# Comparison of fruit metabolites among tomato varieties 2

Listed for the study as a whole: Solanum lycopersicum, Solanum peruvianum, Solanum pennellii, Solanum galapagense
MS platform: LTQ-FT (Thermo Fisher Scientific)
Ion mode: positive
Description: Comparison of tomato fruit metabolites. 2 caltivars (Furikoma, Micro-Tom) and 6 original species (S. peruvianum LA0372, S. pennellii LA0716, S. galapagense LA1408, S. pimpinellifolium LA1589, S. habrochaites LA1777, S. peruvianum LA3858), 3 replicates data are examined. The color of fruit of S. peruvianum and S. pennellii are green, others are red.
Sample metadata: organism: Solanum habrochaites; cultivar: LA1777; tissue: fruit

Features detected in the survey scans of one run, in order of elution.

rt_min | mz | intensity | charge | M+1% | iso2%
37.31 | 266.233 | 4.1e4 | - | - | -
37.31 | 607.266 | 1.5e4 | - | - | -
37.33 | 540.939 | 1.9e4 | - | - | -
37.33 | 610.305 | 6.9e3 | - | - | -
37.36 | 599.411 | 3.9e4 | 1 | 38 | -
37.36 | 382.030 | 2.1e4 | - | - | -
37.36 | 558.500 | 1.9e4 | - | - | -
37.36 | 1119.691 | 8.5e3 | - | - | -
37.36 | 379.046 | 6.7e3 | - | - | -
37.38 | 295.227 | 2.4e4 | - | - | -
37.38 | 546.279 | 9.1e3 | - | - | -
37.41 | 308.001 | 2.1e4 | - | - | -
37.41 | 784.560 | 6.9e3 | - | - | -
37.43 | 271.188 | 1.1e4 | - | - | -
37.43 | 143.118 | 1.0e4 | - | - | -
37.43 | 811.386 | 9.1e3 | - | - | -
37.46 | 609.292 | 4.9e4 | - | - | -
37.46 | 380.042 | 7.3e3 | - | - | -
37.49 | 142.098 | 2.7e4 | - | - | -
37.49 | 381.036 | 2.6e4 | - | - | -
37.49 | 343.266 | 6.8e3 | - | - | -
37.52 | 198.185 | 1.0e4 | - | - | -
37.52 | 545.946 | 1.0e4 | - | - | -
37.55 | 864.564 | 1.5e4 | - | - | -
37.55 | 783.591 | 1.2e4 | - | - | -
37.55 | 540.956 | 9.4e3 | - | - | -
37.57 | 785.582 | 1.0e4 | - | - | -
37.63 | 288.254 | 2.8e4 | - | - | -
37.63 | 371.280 | 1.3e4 | - | - | -
37.63 | 311.995 | 8.4e3 | - | - | -
37.63 | 810.953 | 6.7e3 | - | - | -
37.65 | 381.036 | 2.2e4 | - | - | -
37.65 | 382.030 | 1.4e4 | - | - | -
37.68 | 378.039 | 4.5e4 | 1 | 17 | 17
37.68 | 772.588 | 1.0e4 | - | - | -
37.71 | 695.467 | 9.4e3 | - | - | -
37.74 | 540.622 | 1.0e4 | - | - | -
37.74 | 1253.537 | 7.8e3 | - | - | -
37.76 | 810.937 | 1.1e4 | - | - | -
37.76 | 784.558 | 9.3e3 | - | - | -
37.76 | 685.482 | 9.1e3 | - | - | -
37.76 | 280.249 | 6.6e3 | - | - | -
37.79 | 224.186 | 1.3e4 | - | - | -
37.81 | 478.287 | 3.1e4 | - | - | -
37.81 | 308.001 | 2.0e4 | - | - | -
37.81 | 143.118 | 8.5e3 | - | - | -
37.81 | 207.159 | 7.1e3 | - | - | -
37.84 | 782.552 | 4.7e4 | - | - | -
37.84 | 266.233 | 3.8e4 | - | - | -
37.84 | 143.061 | 9.5e3 | - | - | -
37.86 | 332.280 | 3.0e4 | - | - | -
37.86 | 540.604 | 1.9e4 | - | - | -
37.86 | 343.267 | 1.4e4 | - | - | -
37.86 | 784.561 | 1.1e4 | - | - | -
37.86 | 311.995 | 8.5e3 | - | - | -
37.86 | 1123.640 | 7.0e3 | - | - | -
37.91 | 609.312 | 7.3e3 | - | - | -
37.94 | 249.206 | 3.5e4 | - | - | -
37.99 | 376.306 | 1.3e4 | - | - | -
37.99 | 1495.768 | 1.3e4 | - | - | -
37.99 | 790.263 | 6.8e3 | - | - | -
38.02 | 299.149 | 3.9e4 | - | - | -
38.02 | 381.036 | 2.5e4 | - | - | -
38.02 | 792.223 | 1.7e4 | - | - | -
38.02 | 432.244 | 1.5e4 | - | - | -
38.04 | 867.375 | 6.9e4 | 1 | 48 | -
38.04 | 432.233 | 3.8e4 | 1 | 18 | -
38.04 | 502.281 | 3.3e4 | - | - | -
38.04 | 1196.781 | 3.2e4 | 1 | 68 | -
38.04 | 531.276 | 2.5e4 | - | - | -
38.04 | 516.297 | 2.4e4 | - | - | -
38.04 | 358.368 | 2.1e4 | - | - | -
38.04 | 1017.521 | 1.2e4 | 2 | 141 | -
38.07 | 649.387 | 3.3e4 | 1 | 36 | -
38.07 | 249.206 | 3.3e4 | - | - | -
38.07 | 446.255 | 2.2e4 | - | - | -
38.07 | 453.169 | 1.8e4 | - | - | -
38.07 | 1023.457 | 1.7e4 | 1 | 46 | -
38.07 | 460.270 | 1.7e4 | - | - | -
38.07 | 846.425 | 1.6e4 | - | - | -
38.07 | 239.212 | 1.4e4 | - | - | -
38.07 | 1123.643 | 1.2e4 | 1 | 58 | -
38.13 | 142.098 | 2.0e4 | - | - | -
38.13 | 810.952 | 7.3e3 | - | - | -
38.16 | 811.387 | 7.5e3 | - | - | -
38.18 | 308.001 | 2.2e4 | - | - | -
38.18 | 377.033 | 8.6e3 | - | - | -
38.21 | 309.998 | 1.9e4 | - | - | -
38.21 | 1141.664 | 1.1e4 | - | - | -
38.21 | 1139.613 | 9.0e3 | - | - | -
38.29 | 370.259 | 6.4e4 | - | - | -
38.29 | 311.222 | 3.2e4 | - | - | -
38.29 | 253.086 | 2.0e4 | - | - | -
38.29 | 329.233 | 1.3e4 | - | - | -
38.29 | 786.585 | 9.6e3 | - | - | -
38.29 | 610.212 | 9.3e3 | - | - | -
38.31 | 236.184 | 8.4e4 | - | - | -
38.31 | 266.233 | 3.9e4 | - | - | -
38.31 | 229.144 | 2.9e4 | - | - | -
38.31 | 937.509 | 2.4e4 | 1 | 46 | -
38.31 | 309.998 | 2.3e4 | - | - | -
38.31 | 1110.801 | 1.1e4 | - | - | -
38.31 | 609.240 | 9.4e3 | - | - | -
38.34 | 810.937 | 1.1e4 | - | - | -
38.36 | 142.098 | 2.4e4 | - | - | -
38.36 | 382.030 | 1.6e4 | - | - | -
38.39 | 143.118 | 1.1e4 | - | - | -
38.39 | 327.272 | 7.9e3 | - | - | -
38.39 | 609.311 | 7.3e3 | - | - | -
38.42 | 780.576 | 6.8e3 | - | - | -
38.45 | 381.036 | 2.9e4 | - | - | -
38.45 | 783.556 | 2.3e4 | - | - | -
38.45 | 309.998 | 2.0e4 | - | - | -
38.45 | 695.466 | 1.3e4 | - | - | -
38.47 | 142.098 | 2.3e4 | - | - | -
38.47 | 317.196 | 2.0e4 | - | - | -
38.47 | 654.371 | 1.5e4 | - | - | -
38.47 | 730.539 | 8.6e3 | - | - | -
38.50 | 308.001 | 2.4e4 | - | - | -
38.50 | 607.266 | 1.7e4 | - | - | -
38.50 | 759.558 | 7.7e3 | - | - | -
38.53 | 198.185 | 1.2e4 | - | - | -
38.53 | 1101.662 | 9.5e3 | 1 | 68 | -
38.55 | 761.591 | 1.3e4 | - | - | -
38.55 | 224.186 | 9.2e3 | - | - | -
38.55 | 782.621 | 7.0e3 | - | - | -
38.58 | 685.482 | 1.3e4 | - | - | -
38.61 | 470.358 | 1.5e4 | - | - | -
38.61 | 818.916 | 1.5e4 | - | - | -
38.61 | 983.563 | 1.2e4 | - | - | -
38.61 | 469.348 | 1.0e4 | - | - | -
38.66 | 236.185 | 7.0e4 | - | - | -
38.66 | 540.956 | 8.2e3 | - | - | -
38.68 | 309.998 | 2.2e4 | - | - | -
38.68 | 1123.631 | 7.1e3 | - | - | -
38.71 | 236.182 | 1.3e4 | - | - | -
38.71 | 760.575 | 7.2e3 | - | - | -
38.71 | 1119.693 | 6.9e3 | - | - | -
38.73 | 810.383 | 1.5e4 | - | - | -
38.73 | 778.542 | 1.2e4 | - | - | -
38.73 | 239.212 | 1.2e4 | - | - | -
38.73 | 755.570 | 9.6e3 | - | - | -
38.73 | 1253.535 | 8.5e3 | - | - | -
38.73 | 271.188 | 7.5e3 | - | - | -
38.73 | 380.043 | 7.4e3 | - | - | -
38.76 | 1495.761 | 1.1e4 | - | - | -
38.76 | 785.582 | 1.1e4 | - | - | -
38.76 | 378.019 | 6.6e3 | - | - | -
38.81 | 818.415 | 1.7e4 | - | - | -
38.84 | 249.206 | 2.8e4 | - | - | -
38.84 | 308.001 | 2.2e4 | - | - | -
38.86 | 309.998 | 2.4e4 | - | - | -
38.86 | 224.186 | 1.0e4 | - | - | -
38.86 | 311.995 | 7.6e3 | - | - | -
38.86 | 1118.689 | 7.3e3 | - | - | -
38.88 | 597.328 | 1.2e4 | - | - | -
38.91 | 142.098 | 1.9e4 | - | - | -
38.91 | 999.560 | 1.5e4 | - | - | -
38.91 | 1102.661 | 7.3e3 | - | - | -
38.91 | 376.050 | 7.1e3 | - | - | -
38.93 | 376.042 | 4.6e4 | - | - | -
38.93 | 1119.734 | 3.3e4 | - | - | -
38.93 | 965.552 | 8.3e3 | - | - | -
38.93 | 540.622 | 8.1e3 | 3 | 146 | -
38.96 | 249.206 | 3.1e4 | - | - | -
38.99 | 540.604 | 1.7e4 | - | - | -
38.99 | 1034.597 | 1.5e4 | - | - | -
39.07 | 1141.663 | 1.1e4 | - | - | -
39.07 | 143.118 | 8.7e3 | - | - | -
39.09 | 810.938 | 1.1e4 | - | - | -
39.09 | 673.483 | 9.3e3 | - | - | -
39.09 | 380.041 | 9.0e3 | - | - | -
39.12 | 782.552 | 5.4e4 | - | - | -
39.12 | 1118.729 | 4.4e4 | - | - | -
39.12 | 249.206 | 3.1e4 | - | - | -
39.12 | 308.001 | 2.0e4 | - | - | -
39.12 | 811.402 | 1.7e4 | - | - | -
39.12 | 810.885 | 1.4e4 | - | - | -
39.12 | 761.592 | 1.3e4 | - | - | -
39.12 | 786.586 | 1.1e4 | - | - | -
39.12 | 376.023 | 6.7e3 | - | - | -
39.14 | 381.036 | 2.6e4 | - | - | -
39.14 | 142.098 | 2.2e4 | - | - | -
39.14 | 309.998 | 1.7e4 | - | - | -
39.14 | 783.591 | 1.4e4 | - | - | -
39.14 | 338.342 | 1.2e4 | - | - | -
39.14 | 772.589 | 8.8e3 | - | - | -
39.19 | 836.540 | 1.7e4 | - | - | -
39.19 | 308.001 | 1.6e4 | - | - | -
39.19 | 311.222 | 1.4e4 | - | - | -
39.19 | 1102.670 | 6.8e3 | - | - | -
39.22 | 266.233 | 3.3e4 | - | - | -
39.22 | 1253.536 | 1.1e4 | - | - | -
39.25 | 295.227 | 3.0e4 | - | - | -
39.25 | 142.097 | 1.6e4 | - | - | -
39.25 | 810.384 | 1.3e4 | - | - | -
39.25 | 812.424 | 1.0e4 | - | - | -
39.25 | 545.946 | 9.9e3 | - | - | -
39.25 | 784.560 | 8.7e3 | - | - | -
39.25 | 378.020 | 7.5e3 | - | - | -
